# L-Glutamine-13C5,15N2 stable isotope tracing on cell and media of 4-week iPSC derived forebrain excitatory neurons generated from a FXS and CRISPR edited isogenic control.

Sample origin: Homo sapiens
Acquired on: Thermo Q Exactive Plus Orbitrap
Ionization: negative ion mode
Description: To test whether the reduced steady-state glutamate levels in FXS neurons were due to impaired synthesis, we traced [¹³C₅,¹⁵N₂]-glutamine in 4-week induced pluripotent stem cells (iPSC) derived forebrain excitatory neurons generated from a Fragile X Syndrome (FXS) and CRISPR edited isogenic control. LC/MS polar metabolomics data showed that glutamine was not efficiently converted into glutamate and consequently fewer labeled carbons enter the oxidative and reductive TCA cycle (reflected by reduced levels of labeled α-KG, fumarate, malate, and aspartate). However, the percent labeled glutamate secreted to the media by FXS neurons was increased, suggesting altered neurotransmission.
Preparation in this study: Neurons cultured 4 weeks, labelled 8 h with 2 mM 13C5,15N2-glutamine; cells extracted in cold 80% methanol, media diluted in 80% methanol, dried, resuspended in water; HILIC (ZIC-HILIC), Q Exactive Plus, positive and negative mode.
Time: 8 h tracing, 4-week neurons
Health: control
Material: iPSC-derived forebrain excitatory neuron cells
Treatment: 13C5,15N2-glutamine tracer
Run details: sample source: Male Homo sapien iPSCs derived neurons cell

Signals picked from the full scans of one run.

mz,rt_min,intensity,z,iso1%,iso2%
209.068,12.30,9.4e4,-,-,-
215.105,12.30,9.1e4,-,-,-
131.060,12.30,8.9e4,-,-,-
192.041,12.30,8.9e4,-,-,-
204.052,12.32,1.1e5,-,-,-
99.008,12.32,9.3e4,-,-,-
159.113,12.35,1.4e5,-,-,-
209.009,12.37,1.2e5,-,-,-
215.009,12.37,9.5e4,-,-,-
117.020,12.40,4.0e5,-,-,-
165.019,12.40,9.5e4,-,-,-
80.010,12.40,9.5e4,-,-,-
134.046,12.44,3.8e5,-,-,-
221.154,12.47,1.3e5,-,-,-
266.116,12.49,1.1e5,-,-,-
127.014,12.49,9.4e4,-,-,-
251.063,12.49,8.9e4,-,-,-
319.064,12.52,5.3e5,1,11,-
185.090,12.52,5.1e5,-,-,-
395.252,12.52,2.5e5,1,19,-
291.056,12.52,1.7e5,-,-,-
191.019,12.52,1.2e5,-,-,-
154.061,12.54,7.1e5,-,-,-
166.061,12.54,7.0e5,-,-,-
120.019,12.54,6.8e5,-,-,-
117.020,12.54,6.6e5,-,-,-
123.019,12.54,6.3e5,-,-,-
228.089,12.54,5.8e5,1,19,-
156.056,12.54,4.9e5,-,-,-
200.057,12.54,4.8e5,-,-,-
225.089,12.54,4.8e5,-,-,-
191.093,12.54,4.7e5,-,-,-
76.987,12.54,4.4e5,-,-,-
203.057,12.54,4.3e5,-,-,-
169.051,12.54,4.0e5,-,-,-
199.073,12.54,3.8e5,-,-,-
226.073,12.54,3.7e5,-,-,-
118.004,12.54,3.6e5,-,-,-
241.084,12.54,3.4e5,-,-,-
162.030,12.54,3.4e5,-,-,-
230.105,12.54,3.4e5,-,-,-
232.084,12.54,3.3e5,1,3,-
243.100,12.54,3.2e5,-,-,-
229.084,12.54,3.0e5,-,-,-
149.054,12.54,3.0e5,-,-,-
244.084,12.54,2.9e5,-,-,-
117.045,12.54,2.8e5,-,-,-
84.019,12.54,2.8e5,-,-,-
242.105,12.54,2.8e5,-,-,-
240.089,12.54,2.6e5,-,-,-
126.030,12.54,2.6e5,-,-,-
207.088,12.54,2.5e5,-,-,-
141.030,12.54,2.5e5,-,-,-
246.100,12.54,2.4e5,-,-,-
220.084,12.54,2.3e5,-,-,-
224.094,12.54,2.2e5,-,-,-
221.068,12.54,2.1e5,-,-,-
109.003,12.54,2.1e5,-,-,-
267.100,12.54,2.1e5,-,-,-
223.074,12.54,2.1e5,-,-,-
164.065,12.54,2.1e5,-,-,-
167.045,12.54,2.0e5,-,-,-
253.085,12.54,2.0e5,-,-,-
227.105,12.54,2.0e5,-,-,-
257.116,12.54,1.9e5,-,-,-
188.046,12.54,1.9e5,-,-,-
217.084,12.54,1.9e5,-,-,-
271.095,12.54,1.8e5,-,-,-
163.051,12.54,1.8e5,-,-,-
231.089,12.54,1.8e5,-,-,-
257.079,12.54,1.8e5,-,-,-
239.069,12.54,1.7e5,-,-,-
258.100,12.54,1.7e5,-,-,-
73.016,12.54,1.7e5,-,-,-
227.069,12.54,1.6e5,-,-,-
259.095,12.54,1.6e5,-,-,-
282.111,12.54,1.6e5,-,-,-
186.042,12.54,1.6e5,-,-,-
108.032,12.54,1.6e5,-,-,-
252.101,12.54,1.6e5,-,-,-
197.058,12.54,1.6e5,-,-,-
226.110,12.54,1.5e5,-,-,-
229.073,12.54,1.5e5,-,-,-
256.084,12.54,1.5e5,-,-,-
141.020,12.54,1.5e5,-,-,-
294.111,12.54,1.5e5,-,-,-
231.100,12.54,1.5e5,-,-,-
216.052,12.54,1.5e5,-,-,-
156.041,12.54,1.4e5,-,-,-
273.111,12.54,1.4e5,-,-,-
285.111,12.54,1.4e5,-,-,-
268.096,12.54,1.4e5,-,-,-
281.116,12.54,1.3e5,-,-,-
121.003,12.54,1.3e5,-,-,-
242.068,12.54,1.3e5,-,-,-
204.052,12.54,1.3e5,-,-,-
139.061,12.54,1.3e5,-,-,-
195.067,12.54,1.3e5,-,-,-
208.062,12.54,1.2e5,-,-,-
254.105,12.54,1.2e5,-,-,-
233.104,12.54,1.2e5,-,-,-
179.093,12.54,1.2e5,-,-,-
296.127,12.54,1.2e5,-,-,-
235.084,12.54,1.2e5,-,-,-
165.066,12.54,1.2e5,-,-,-
270.111,12.54,1.2e5,-,-,-
128.071,12.54,1.2e5,-,-,-
278.116,12.54,1.1e5,-,-,-
245.079,12.54,1.1e5,-,-,-
227.094,12.54,1.1e5,-,-,-
195.051,12.54,1.1e5,-,-,-
248.079,12.54,1.1e5,-,-,-
170.072,12.54,1.0e5,-,-,-
247.084,12.54,1.0e5,-,-,-
233.068,12.54,1.0e5,-,-,-
247.095,12.54,1.0e5,-,-,-
280.096,12.54,9.8e4,-,-,-
244.120,12.54,9.5e4,-,-,-
241.121,12.54,9.5e4,-,-,-
260.079,12.54,9.2e4,-,-,-
250.085,12.54,8.9e4,-,-,-
119.035,12.56,1.8e5,-,-,-
164.057,12.56,1.8e5,-,-,-
84.027,12.56,1.8e5,-,-,-
121.059,12.56,1.6e5,-,-,-
106.036,12.56,1.5e5,-,-,-
139.014,12.56,1.4e5,-,-,-
151.117,12.56,1.3e5,-,-,-
106.048,12.56,1.3e5,-,-,-
168.077,12.56,1.3e5,-,-,-
107.060,12.56,1.3e5,-,-,-
325.162,12.56,1.0e5,-,-,-
371.177,12.56,1.0e5,-,-,-
99.055,12.56,9.4e4,-,-,-
203.088,12.59,2.5e5,-,-,-
143.035,12.59,2.4e5,-,-,-
192.089,12.59,1.4e5,-,-,-
160.070,12.59,1.4e5,-,-,-
93.027,12.59,1.3e5,-,-,-
152.082,12.59,1.3e5,-,-,-
110.071,12.59,9.4e4,-,-,-
283.074,12.59,9.1e4,-,-,-
237.124,12.61,4.0e5,1,15,-
133.013,12.61,1.8e5,-,-,-
331.184,12.61,1.3e5,1,15,11
146.094,12.61,1.2e5,-,-,-
353.179,12.61,1.1e5,1,11,-
118.050,12.61,1.1e5,-,-,-
265.057,12.61,1.0e5,-,-,-
243.081,12.64,1.7e5,-,-,-
230.076,12.66,1.0e5,-,-,-
272.884,12.68,1.5e5,-,-,-
126.055,12.71,4.4e5,-,-,-
117.928,12.78,2.1e5,-,-,-
195.905,12.78,1.9e5,-,-,-
114.933,12.78,1.0e5,-,-,-
215.009,12.78,9.5e4,-,-,-
122.966,12.80,1.2e5,-,-,-
158.081,12.80,9.6e4,-,-,-
117.020,12.83,3.0e5,-,-,-
143.035,12.83,1.2e5,-,-,-
109.003,12.85,9.3e4,-,-,-
228.932,12.88,1.1e5,-,-,-
117.019,12.95,2.3e5,-,-,-
146.024,12.95,1.1e5,-,-,-
341.192,12.95,1.9e5,1,18,-
174.954,13.00,1.4e5,-,-,-
307.152,13.07,4.9e5,-,-,-
156.077,13.07,2.6e5,-,-,-
174.101,13.07,1.9e5,-,-,-
212.075,13.07,1.2e5,-,-,-
391.168,13.07,9.1e4,1,15,-
347.217,13.09,2.3e5,-,-,-
391.181,13.09,2.3e5,-,-,-
179.124,13.09,2.0e5,-,-,-
521.329,13.09,1.9e5,1,20,-
117.020,13.12,2.9e5,-,-,-
143.035,13.12,1.3e5,-,-,-
107.037,13.12,1.3e5,-,-,-
220.084,13.12,1.3e5,-,-,-
215.057,13.12,9.7e4,-,-,-
187.073,13.12,9.4e4,-,-,-
257.079,13.12,9.0e4,-,-,-
178.059,13.14,3.7e5,-,-,-
258.082,13.14,1.5e5,-,-,-
132.085,13.14,1.5e5,-,-,-
565.294,13.14,1.2e5,-,-,-
211.060,13.14,9.7e4,-,-,-
158.126,13.14,9.5e4,-,-,-
152.072,13.16,1.2e5,-,-,-
213.084,13.19,1.6e5,-,-,-
235.079,13.24,3.3e5,-,-,-
301.051,13.24,1.6e5,1,4,-
117.020,13.26,4.4e5,-,-,-
178.062,13.26,3.3e5,-,-,-
243.100,13.26,2.5e5,-,-,-
118.004,13.26,2.5e5,-,-,-
226.073,13.26,2.3e5,-,-,-
232.084,13.26,2.1e5,-,-,-
143.035,13.26,2.1e5,-,-,-
220.084,13.26,2.1e5,-,-,-
84.019,13.26,1.7e5,-,-,-
230.068,13.26,1.7e5,-,-,-
246.100,13.26,1.6e5,-,-,-
215.057,13.26,1.4e5,-,-,-
119.035,13.26,1.4e5,-,-,-
146.046,13.26,1.4e5,-,-,-
215.068,13.26,1.3e5,-,-,-
186.042,13.26,1.2e5,-,-,-
186.067,13.26,1.2e5,-,-,-
135.038,13.26,1.2e5,-,-,-
197.058,13.26,1.2e5,-,-,-
209.068,13.26,1.1e5,-,-,-
227.105,13.26,1.1e5,-,-,-
167.045,13.26,1.1e5,-,-,-
129.030,13.26,1.1e5,-,-,-
127.014,13.26,1.0e5,-,-,-
217.084,13.26,1.0e5,-,-,-
149.082,13.26,1.0e5,-,-,-
245.079,13.26,1.0e5,-,-,-
188.082,13.26,1.0e5,-,-,-
141.020,13.26,9.8e4,-,-,-
268.096,13.26,9.7e4,-,-,-
222.078,13.26,9.7e4,-,-,-
119.043,13.26,9.2e4,-,-,-
92.013,13.26,9.2e4,-,-,-
140.034,13.26,9.1e4,-,-,-
181.051,13.26,9.1e4,-,-,-
257.079,13.26,8.9e4,-,-,-
154.946,13.28,6.4e5,-,-,-
94.003,13.28,3.9e5,-,-,-
253.077,13.28,1.7e5,-,-,-
115.014,13.28,1.7e5,-,-,-
117.020,13.41,2.6e5,-,-,-
112.936,13.43,5.3e5,-,-,-
173.957,13.43,2.2e5,-,-,-
117.020,13.53,3.5e5,-,-,-
156.942,13.53,9.8e4,-,-,-
106.036,13.60,1.0e5,-,-,-
216.052,13.60,9.5e4,-,-,-
199.098,13.60,9.0e4,-,-,-
117.020,13.62,4.2e5,-,-,-
119.035,13.62,1.6e5,-,-,-
156.041,13.62,1.3e5,-,-,-
160.070,13.62,1.1e5,-,-,-
197.058,13.62,9.9e4,-,-,-
217.084,13.79,1.6e5,-,-,-
204.052,13.79,1.2e5,-,-,-
121.029,13.81,4.4e5,-,-,-
123.066,13.81,1.2e5,-,-,-
184.062,13.84,5.8e5,-,-,-
117.020,13.84,5.2e5,-,-,-
228.089,13.84,4.6e5,-,-,-
225.089,13.84,3.5e5,-,-,-
155.035,13.84,3.2e5,-,-,-
241.084,13.84,3.1e5,-,-,-
230.105,13.84,2.9e5,-,-,-
190.062,13.84,2.9e5,-,-,-
211.073,13.84,2.8e5,-,-,-
243.100,13.84,2.8e5,-,-,-
229.084,13.84,2.7e5,-,-,-
147.055,13.84,2.6e5,-,-,-
255.100,13.84,2.6e5,-,-,-
199.073,13.84,2.5e5,-,-,-
182.046,13.84,2.3e5,-,-,-
207.088,13.84,2.2e5,-,-,-
267.100,13.84,1.9e5,-,-,-
239.105,13.84,1.8e5,-,-,-
269.116,13.84,1.7e5,-,-,-
227.068,13.84,1.7e5,-,-,-
253.084,13.84,1.7e5,-,-,-
197.083,13.84,1.7e5,-,-,-
106.048,13.84,1.6e5,-,-,-
188.046,13.84,1.6e5,-,-,-
131.043,13.84,1.5e5,-,-,-
282.111,13.84,1.4e5,-,-,-
257.116,13.84,1.4e5,-,-,-
256.084,13.84,1.4e5,-,-,-
181.051,13.84,1.4e5,-,-,-
174.030,13.84,1.4e5,-,-,-
207.052,13.84,1.3e5,-,-,-
215.068,13.84,1.3e5,-,-,-
186.041,13.84,1.3e5,-,-,-
92.013,13.84,1.2e5,-,-,-
222.078,13.84,1.2e5,-,-,-
249.089,13.84,1.1e5,-,-,-
145.040,13.84,1.1e5,-,-,-
106.043,13.84,1.1e5,-,-,-
248.079,13.84,1.0e5,-,-,-
170.072,13.84,9.9e4,-,-,-
239.069,13.84,9.8e4,-,-,-
264.101,13.84,9.7e4,-,-,-
265.085,13.84,9.7e4,-,-,-
238.073,13.84,9.6e4,-,-,-
266.116,13.84,9.6e4,-,-,-
179.093,13.84,9.6e4,-,-,-
206.057,13.84,9.5e4,-,-,-
274.095,13.84,9.3e4,-,-,-
226.110,13.84,9.1e4,-,-,-
188.093,13.86,1.8e5,-,-,-
125.071,13.86,1.4e5,-,-,-
187.073,13.86,1.4e5,-,-,-
197.058,13.86,1.3e5,-,-,-
124.014,13.86,1.2e5,-,-,-
121.059,13.86,1.2e5,-,-,-
149.071,13.86,1.1e5,-,-,-
214.109,13.86,9.8e4,-,-,-
260.116,13.86,9.3e4,-,-,-
96.959,13.86,9.2e4,-,-,-
208.062,13.86,9.1e4,-,-,-
134.046,13.89,3.6e5,-,-,-
156.942,13.89,1.1e5,-,-,-
195.051,13.89,9.3e4,-,-,-
209.068,13.91,1.1e5,-,-,-
134.054,13.91,1.0e5,-,-,-
122.043,13.91,9.2e4,-,-,-
216.052,13.93,1.2e5,-,-,-
136.039,13.93,9.5e4,-,-,-
93.000,13.93,9.2e4,-,-,-
230.068,13.96,1.8e5,-,-,-
220.084,13.96,1.7e5,-,-,-
258.100,13.96,1.5e5,-,-,-
195.067,13.96,1.3e5,-,-,-
141.020,13.96,1.3e5,-,-,-
163.069,13.96,1.0e5,-,-,-
201.041,13.96,9.7e4,-,-,-
185.057,13.96,9.4e4,-,-,-
245.079,13.96,9.0e4,-,-,-
158.126,13.98,9.4e4,-,-,-
140.034,14.01,9.0e4,-,-,-
94.003,14.06,7.6e5,-,-,-
117.020,14.06,5.0e5,-,-,-
76.987,14.06,2.9e5,-,-,-
84.019,14.06,2.3e5,-,-,-
109.003,14.06,2.1e5,-,-,-
73.016,14.06,1.6e5,-,-,-
129.030,14.06,1.2e5,-,-,-
85.039,14.06,1.2e5,-,-,-
85.003,14.06,1.1e5,-,-,-
112.003,14.06,9.8e4,-,-,-
270.100,14.06,9.7e4,-,-,-
126.066,14.06,9.6e4,-,-,-
96.019,14.06,9.2e4,-,-,-
143.035,14.08,2.4e5,-,-,-
170.046,14.08,2.0e5,-,-,-
163.051,14.08,1.3e5,-,-,-
131.043,14.08,1.2e5,-,-,-
131.060,14.08,9.4e4,-,-,-
204.077,14.08,9.1e4,-,-,-
117.055,14.13,9.6e4,-,-,-
117.020,14.15,3.5e5,-,-,-
195.905,14.15,1.2e5,-,-,-
80.010,14.15,9.3e4,-,-,-
108.032,14.18,1.2e5,-,-,-
117.928,14.18,1.1e5,-,-,-
76.987,14.25,4.2e5,-,-,-
215.057,14.27,1.6e5,-,-,-
198.078,14.30,6.5e5,-,-,-
89.013,14.30,3.7e5,-,-,-
108.038,14.30,3.6e5,-,-,-
146.054,14.30,3.2e5,-,-,-
142.040,14.30,2.8e5,-,-,-
213.078,14.30,2.4e5,-,-,-
223.074,14.30,1.7e5,-,-,-
119.043,14.30,1.3e5,-,-,-
181.051,14.30,1.3e5,-,-,-
242.068,14.30,1.2e5,-,-,-
151.070,14.30,1.1e5,-,-,-
170.072,14.30,1.1e5,-,-,-
249.090,14.30,1.0e5,-,-,-
136.039,14.30,9.5e4,-,-,-
296.127,14.30,9.5e4,-,-,-
214.109,14.30,9.3e4,-,-,-
161.035,14.30,9.3e4,-,-,-
208.062,14.30,9.1e4,-,-,-
231.089,14.32,1.5e5,-,-,-
171.030,14.32,1.0e5,-,-,-
202.062,14.32,9.2e4,-,-,-
178.933,14.34,9.1e4,-,-,-
117.020,14.42,4.4e5,-,-,-
153.030,14.42,2.3e5,-,-,-
119.035,14.42,1.7e5,-,-,-
172.070,14.42,1.6e5,-,-,-
72.992,14.42,1.5e5,-,-,-
92.013,14.42,1.4e5,-,-,-
139.014,14.42,1.4e5,-,-,-
197.058,14.42,1.3e5,-,-,-
281.116,14.42,1.2e5,-,-,-
141.020,14.42,1.1e5,-,-,-
215.009,14.42,1.0e5,-,-,-
132.031,14.42,1.0e5,-,-,-
196.072,14.42,9.8e4,-,-,-
128.071,14.42,9.4e4,-,-,-
211.062,14.42,9.2e4,-,-,-
74.992,14.44,2.8e5,-,-,-
117.020,14.51,4.5e5,-,-,-
97.028,14.54,9.4e4,-,-,-
134.046,14.59,3.5e5,-,-,-
127.014,14.59,1.4e5,-,-,-
139.050,14.66,6.1e5,-,-,-
